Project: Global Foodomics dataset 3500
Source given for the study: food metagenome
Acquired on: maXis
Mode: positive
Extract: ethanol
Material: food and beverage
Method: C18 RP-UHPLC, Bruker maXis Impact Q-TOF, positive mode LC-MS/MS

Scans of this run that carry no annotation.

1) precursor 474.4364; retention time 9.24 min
strong (>30%): 165.0916 205.1105 429.4022 454.4087 471.4105 472.4170
medium (5-30%): 163.1008 166.0973 174.0977 179.1070 188.1084 191.1061 193.1122 206.1190 430.4027 455.4117 456.4218 472.3443 472.4882 474.4307
weak (<5%): 189.1163 457.4197

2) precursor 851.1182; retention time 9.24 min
strong (>30%): 307.2662
medium (5-30%): 89.0615 133.0871 177.1134 263.2393 308.2696 309.2790
weak (<5%): 95.0873 109.1022 245.2281 289.2547 311.2957 351.2929 848.5716

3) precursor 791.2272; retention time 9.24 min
strong (>30%): 307.2661
medium (5-30%): 89.0614 133.0875 177.1142 184.0747 245.2286 263.2407 308.2691 364.2473 605.5546
weak (<5%): 95.0864 109.1031 123.1172 165.0928 185.0780 261.1842 289.2536 309.2782 311.2977 789.5225

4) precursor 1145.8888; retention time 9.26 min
strong (>30%): 307.2662 1145.8895
medium (5-30%): 133.0865 177.1146 308.2699 309.2791 1142.2794 1142.7848
weak (<5%): 89.0624 221.1392 245.2279 263.2400 283.1759 310.2825 311.2984 333.2804 351.2938 545.4093 546.4169 1141.7739 1143.2837 1143.7883

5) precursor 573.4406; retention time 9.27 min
strong (>30%): 573.4409
medium (5-30%): 165.0904 305.1592 307.2685 308.2729 567.3910 568.3926 570.5581
weak (<5%): 107.0883 137.1349 154.1235 217.1245 309.2803 311.2976 429.2593 443.2650 483.4250 485.3176 571.4992 571.5759

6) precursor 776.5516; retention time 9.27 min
strong (>30%): 307.2662
medium (5-30%): 89.0614 133.0872 177.1138 184.0745 308.2699 309.2774 773.5540 774.0550 774.5566
weak (<5%): 95.0870 109.1027 123.1196 135.1174 147.1189 161.1332 165.0946 239.1507 245.2285 263.2400 311.2974 335.2988

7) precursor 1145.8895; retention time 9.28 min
strong (>30%): 307.2663 1145.8893
medium (5-30%): 133.0875 177.1139 308.2696 309.2797
weak (<5%): 89.0613 263.2400 289.2556 305.2502 310.2836 311.2958 333.2811 351.2938 545.4096 546.4155 567.3947 1141.7815 1142.2856 1142.7788 1143.2814 1143.7960

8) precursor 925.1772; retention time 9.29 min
strong (>30%): 307.2663
medium (5-30%): 89.0616 133.0876 177.1137 263.2399 283.2667 308.2701 309.2802
weak (<5%): 137.1337 195.1237 221.1411 239.1519 245.2297 283.1773 289.2559 333.2828 351.2939 922.0186 923.6389

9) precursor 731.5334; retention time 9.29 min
strong (>30%): 307.2660 731.5358
medium (5-30%): 89.0625 133.0874 165.0934 177.1135 263.2391 308.2696 309.2822
weak (<5%): 95.0873 109.1015 123.1186 135.1177 161.1344 166.0935 175.1490 184.0744 245.2293 283.2662 310.2865 311.2973 729.4998

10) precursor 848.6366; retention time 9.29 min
strong (>30%): 307.2664
medium (5-30%): 133.0878 177.1142 308.2699 309.2778
weak (<5%): 89.0616 95.0870 109.1032 123.1184 221.1407 239.1519 245.2295 263.2408 283.1778 289.2560 311.2968 351.2947 661.6215

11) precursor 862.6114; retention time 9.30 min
strong (>30%): 307.2661
medium (5-30%): 89.0619 133.0876 177.1141 245.2295 263.2388 308.2703 309.2782 862.6102
weak (<5%): 95.0874 195.1257 239.1530 311.2944 351.2935 721.4880

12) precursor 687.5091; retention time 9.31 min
strong (>30%): 687.5085
medium (5-30%): 133.0882 307.2658 308.2691 309.2803
weak (<5%): 89.0624 95.0884 109.1026 123.1190 137.1346 151.0969 165.0939 166.0930 177.1129 245.2305 263.2414 310.2847 335.2902 437.2381 685.1314 685.3948 685.4615

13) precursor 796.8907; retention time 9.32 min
strong (>30%): 184.0753 307.2664
medium (5-30%): 133.0877 308.2699
weak (<5%): 89.0611 177.1138 185.0775 245.2272 263.2375 309.2780 311.2991

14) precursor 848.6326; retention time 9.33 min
strong (>30%): 307.2664
medium (5-30%): 89.0619 133.0874 177.1142 308.2701 309.2799
weak (<5%): 95.0877 245.2294 263.2406 289.2564 311.2991 351.2921 661.6207 662.6223

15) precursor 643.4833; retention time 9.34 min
strong (>30%): 643.4827
medium (5-30%): 307.2678
weak (<5%): 89.0620 109.1042 123.1173 133.0877 133.1042 151.0982 161.1362 165.0917 166.0950 177.1151 195.1229 263.2372 264.2442 308.2723 309.2830 515.3123 567.3887 568.4045 611.4142 612.4219

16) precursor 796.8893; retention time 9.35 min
strong (>30%): 184.0754 307.2664
medium (5-30%): 89.0620 133.0879 308.2698
weak (<5%): 95.0877 165.0927 177.1151 185.0789 245.2296 263.2393 309.2813 311.2969 364.2474

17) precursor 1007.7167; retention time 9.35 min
strong (>30%): 307.2665
medium (5-30%): 89.0615 133.0878 177.1141 263.2397 308.2699 309.2817 310.2863
weak (<5%): 109.1036 195.1238 221.1413 239.1510 245.2287 283.1768 283.2649 289.2560 311.2953 333.2827 351.2936

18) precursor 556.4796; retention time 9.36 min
strong (>30%): 128.1079 140.1092 165.0923 556.4767
medium (5-30%): 86.0995 166.0966 191.1076 203.1084 205.1228 467.3987 469.4094 470.4118
weak (<5%): 113.0863 129.1132 141.1099 189.0941 206.1284 307.2639 455.3881 541.4574 554.4680 554.5090

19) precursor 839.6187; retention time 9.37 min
strong (>30%): 307.2664
medium (5-30%): 133.0875 177.1149 184.0747 263.2400 308.2697 309.2794
weak (<5%): 89.0617 95.0872 109.1031 245.2283 289.2552 311.2982 351.2926

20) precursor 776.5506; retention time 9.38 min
strong (>30%): 307.2664
medium (5-30%): 89.0614 133.0874 177.1135 184.0747 263.2414 308.2701 309.2791 773.5534 774.0580 774.5549
weak (<5%): 95.0877 109.1031 165.0924 245.2296 311.2948

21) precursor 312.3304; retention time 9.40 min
strong (>30%): 312.3298
medium (5-30%): 88.0783

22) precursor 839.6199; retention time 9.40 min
strong (>30%): 307.2665
medium (5-30%): 133.0879 184.0755 263.2400 308.2697 309.2793
weak (<5%): 89.0620 109.1024 177.1136 245.2280 289.2545 311.2966 351.2934

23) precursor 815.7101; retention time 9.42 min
strong (>30%): 184.0755 307.2664
medium (5-30%): 133.0873 185.0781 308.2699 309.2778
weak (<5%): 89.0616 177.1149 245.2285 263.2396 812.8764 813.2129 815.7108

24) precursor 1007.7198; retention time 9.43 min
strong (>30%): 307.2667
medium (5-30%): 89.0613 133.0876 177.1144 263.2397 308.2700 309.2811 310.2847
weak (<5%): 195.1269 239.1502 245.2291 283.1791 283.2660 289.2567 305.2499 327.2048 333.2813 351.2947

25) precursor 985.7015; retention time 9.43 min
strong (>30%): 307.2665 309.2814
medium (5-30%): 89.0622 133.0877 177.1137 245.2280 263.2399 308.2698 310.2855
weak (<5%): 109.1024 195.1250 221.1402 239.1510 283.1774 283.2654 289.2562 305.2495 311.2953 327.2061 333.2834 335.2979 351.2938

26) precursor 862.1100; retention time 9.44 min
strong (>30%): 307.2663 862.1097
medium (5-30%): 133.0878 308.2700 309.2788
weak (<5%): 89.0619 95.0871 109.1031 123.1195 177.1137 239.1523 245.2297 263.2408 311.2988

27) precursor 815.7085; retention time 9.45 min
strong (>30%): 184.0753 307.2662
medium (5-30%): 133.0875 185.0792 308.2698
weak (<5%): 89.0609 177.1139 245.2282 263.2394 309.2786 813.2078 815.7108

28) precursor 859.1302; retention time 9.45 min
strong (>30%): 307.2661
medium (5-30%): 89.0619 133.0876 177.1134 263.2396 308.2696 309.2769
weak (<5%): 95.0874 245.2269 283.1799 351.2928 856.8967 857.2427 857.5726

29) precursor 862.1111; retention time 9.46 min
strong (>30%): 307.2664
medium (5-30%): 89.0618 133.0870 263.2394 308.2701 309.2783 862.1085
weak (<5%): 95.0878 123.1192 177.1134 195.1243 239.1517 245.2291 283.1789 351.2949

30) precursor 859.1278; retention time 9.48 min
strong (>30%): 307.2664
medium (5-30%): 133.0875 177.1152 263.2394 308.2697 309.2790
weak (<5%): 89.0614 95.0879 109.1028 195.1252 245.2289 289.2547 311.2977 333.2832 351.2917 856.9021 857.2421 857.5721

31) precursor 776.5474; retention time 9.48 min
strong (>30%): 307.2661
medium (5-30%): 89.0620 133.0873 177.1143 184.0751 308.2696 309.2779 311.2975 773.5534 774.0560 774.5558
weak (<5%): 95.0870 109.1032 147.1169 151.1492 165.0928 245.2289 263.2373

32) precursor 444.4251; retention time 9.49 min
strong (>30%): 163.1010 429.4011 430.4046 442.4082 444.4238
medium (5-30%): 150.0911 164.1036 176.1082 431.4051
weak (<5%): 135.0833 139.0813 165.0942 179.1103 202.1233 441.3708 441.3937

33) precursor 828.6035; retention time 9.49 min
strong (>30%): 184.0754 307.2662
medium (5-30%): 89.0616 133.0881 177.1142 308.2691 309.2774
weak (<5%): 95.0875 109.1024 195.1237 239.1513 245.2297 263.2401 283.1794 289.2545 311.2975

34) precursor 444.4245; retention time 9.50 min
strong (>30%): 163.1003 429.4003 430.4054 442.4104 444.4247
medium (5-30%): 150.0942 164.1077 165.0952 165.1140 176.1098 179.1068 431.4088
weak (<5%): 95.0875 135.1049 177.1203 179.0717 189.0952 416.3899 441.4032

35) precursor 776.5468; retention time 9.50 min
strong (>30%): 307.2660
medium (5-30%): 89.0619 133.0879 177.1146 263.2409 308.2703 309.2793 773.5533 774.0540 774.5544
weak (<5%): 81.0717 95.0880 109.1025 121.1023 135.1191 165.0919 184.0760 195.1238 245.2287 311.2966 351.2930

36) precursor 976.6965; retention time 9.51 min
strong (>30%): 307.2664
medium (5-30%): 89.0613 133.0874 177.1145 263.2395 283.2662 308.2695 309.2812 310.2840
weak (<5%): 195.1264 221.1404 239.1507 245.2290 283.1765 289.2543 325.2780 351.2946 972.6774 973.1828 973.6783 974.6759 975.1846

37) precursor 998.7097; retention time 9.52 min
strong (>30%): 307.2660
medium (5-30%): 89.0616 133.0879 177.1136 263.2401 283.2668 308.2694 309.2805
weak (<5%): 195.1244 239.1514 245.2301 283.1780 289.2540 305.2504 310.2841 325.2773 327.2046 351.2935 995.1982 995.6942 996.6973 997.1935

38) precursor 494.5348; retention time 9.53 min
strong (>30%): 88.0775 494.5352
weak (<5%): 70.0667 71.0880 85.1028 89.0808 492.3909

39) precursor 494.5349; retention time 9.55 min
strong (>30%): 88.0778 494.5349
weak (<5%): 70.0671 71.0880 85.1034 89.0823 492.3893

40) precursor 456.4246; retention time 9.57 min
strong (>30%): 189.1163 456.4252
medium (5-30%): 164.1080 190.1239 428.3928 453.3829 454.3909
weak (<5%): 152.1076 160.1142 162.0958 165.0949 175.1072 178.1267 184.0736 186.0948 187.0742 191.1066 191.1303 307.2664 429.3984 453.4933 454.4322

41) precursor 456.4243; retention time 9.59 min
strong (>30%): 189.1165 456.4250
medium (5-30%): 164.1089 190.1233 428.3947 429.3987 453.3810
weak (<5%): 161.1189 162.0939 165.0937 176.1088 178.1247 187.0770 188.1094 191.1124 204.1404 307.2688 454.3954

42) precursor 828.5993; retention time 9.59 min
strong (>30%): 307.2661
medium (5-30%): 89.0614 133.0874 177.1141 184.0749 308.2694 309.2776
weak (<5%): 95.0870 109.1028 239.1515 245.2304 263.2390 283.1801 289.2541 311.2985 351.2935

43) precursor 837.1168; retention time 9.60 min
strong (>30%): 307.2664
medium (5-30%): 133.0877 177.1137 308.2698 309.2787
weak (<5%): 89.0620 95.0870 184.0760 245.2287 263.2403 289.2550 351.2928

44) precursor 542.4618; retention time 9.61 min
strong (>30%): 126.0933 165.0931 307.2678 542.4609
medium (5-30%): 95.0871 99.0685 114.0926 127.0960 166.0946 189.0914 191.1109 205.1265 308.2713 455.3877 469.4096 501.3622 527.4366 529.4588 539.5670 540.5600
weak (<5%): 203.1112 540.5271

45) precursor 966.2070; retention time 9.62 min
strong (>30%): 307.2662 309.2815
medium (5-30%): 89.0617 133.0873 177.1131 263.2386 308.2696 310.2858
weak (<5%): 221.1411 239.1520 245.2284 283.1773 283.2646 289.2548 311.2963 327.2055 335.2980 351.2927

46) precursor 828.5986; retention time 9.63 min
strong (>30%): 307.2661
medium (5-30%): 89.0615 133.0879 177.1142 184.0755 308.2698 309.2793
weak (<5%): 95.0875 109.1030 123.1186 195.1266 245.2289 263.2394 289.2544 311.2974 351.2929

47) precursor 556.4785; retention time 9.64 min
strong (>30%): 128.1086 140.1084 165.0930 556.4789
medium (5-30%): 86.0991 141.1137 166.0960 191.1075 203.1075 205.1243 307.2661 469.4098 470.4116 554.4623
weak (<5%): 99.0706 113.0848 189.0923 308.2658 429.3797 430.3831 455.3906 467.3949

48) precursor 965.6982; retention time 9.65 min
strong (>30%): 307.2666 309.2812
medium (5-30%): 89.0619 133.0874 177.1143 263.2400 308.2704 310.2851
weak (<5%): 109.1025 195.1247 221.1399 239.1506 245.2282 283.1785 283.2665 289.2563 311.2957 335.2974 351.2914

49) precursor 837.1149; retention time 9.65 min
strong (>30%): 307.2664
medium (5-30%): 133.0872 177.1141 308.2698 309.2787
weak (<5%): 89.0621 109.1024 184.0755 195.1261 239.1515 245.2293 263.2387 289.2555 311.2980 351.2921

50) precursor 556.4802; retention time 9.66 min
strong (>30%): 128.1084 140.1088 165.0929 556.4779
medium (5-30%): 86.0990 166.0960 203.1089 205.1240 307.2667 469.4106 554.4623
weak (<5%): 113.0840 127.1034 129.1109 141.1110 189.0927 191.1121 429.3778 455.3927 467.3945 470.4160 541.4525

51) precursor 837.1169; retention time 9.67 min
strong (>30%): 307.2663
medium (5-30%): 89.0615 133.0878 177.1140 308.2701 309.2787
weak (<5%): 95.0871 109.1026 184.0748 239.1510 245.2289 263.2383 289.2570 311.2974 351.2937

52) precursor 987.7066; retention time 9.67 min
strong (>30%): 307.2660
medium (5-30%): 89.0617 133.0877 177.1136 263.2390 308.2694 309.2813 310.2846
weak (<5%): 195.1253 221.1407 239.1517 245.2290 283.1776 283.2658 289.2556 311.2940 327.2044 333.2812 335.2979 351.2928 985.3321 985.6676

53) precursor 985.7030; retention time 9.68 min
strong (>30%): 307.2664
medium (5-30%): 89.0621 133.0875 177.1140 263.2392 308.2701 309.2811 310.2851
weak (<5%): 195.1252 221.1413 239.1512 245.2281 283.1783 283.2655 289.2560 327.2061 333.2827 351.2931

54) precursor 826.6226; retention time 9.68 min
strong (>30%): 307.2664
medium (5-30%): 133.0873 177.1151 184.0749 308.2702 309.2787
weak (<5%): 89.0616 95.0870 109.1031 239.1525 245.2300 263.2392 289.2554 351.2918

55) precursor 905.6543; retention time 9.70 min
strong (>30%): 307.2666
medium (5-30%): 89.0618 133.0879 177.1141 245.2277 263.2400 283.2656 308.2699 309.2792
weak (<5%): 195.1245 239.1515 289.2553 351.2942

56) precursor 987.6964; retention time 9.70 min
strong (>30%): 307.2664
medium (5-30%): 89.0617 133.0877 177.1140 263.2389 308.2697 309.2809 987.6852
weak (<5%): 95.0870 195.1248 221.1405 239.1513 245.2288 283.1781 283.2666 289.2560 310.2851 327.2027 333.2817 351.2929 985.3361 985.6647

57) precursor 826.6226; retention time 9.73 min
strong (>30%): 307.2664
medium (5-30%): 89.0621 133.0877 177.1143 184.0751 308.2702
weak (<5%): 95.0881 109.1034 239.1498 245.2274 263.2391 289.2557 309.2796 351.2919

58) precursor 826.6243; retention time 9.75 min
strong (>30%): 307.2661
medium (5-30%): 133.0875 184.0744 263.2403 308.2697 309.2783
weak (<5%): 89.0617 95.0877 177.1145 195.1266 239.1520 245.2272 289.2556 351.2928

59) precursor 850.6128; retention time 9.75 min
strong (>30%): 307.2660
medium (5-30%): 89.0619 133.0878 177.1135 308.2697 309.2787
weak (<5%): 95.0882 195.1244 239.1502 245.2291 263.2403 283.2654 289.2553 311.2983 351.2927

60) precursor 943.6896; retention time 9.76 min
strong (>30%): 307.2662 309.2816
medium (5-30%): 89.0616 133.0877 177.1142 263.2394 283.2656 308.2700 310.2854
weak (<5%): 109.1023 195.1245 221.1401 239.1491 245.2302 283.1771 289.2544 311.2967 351.2936
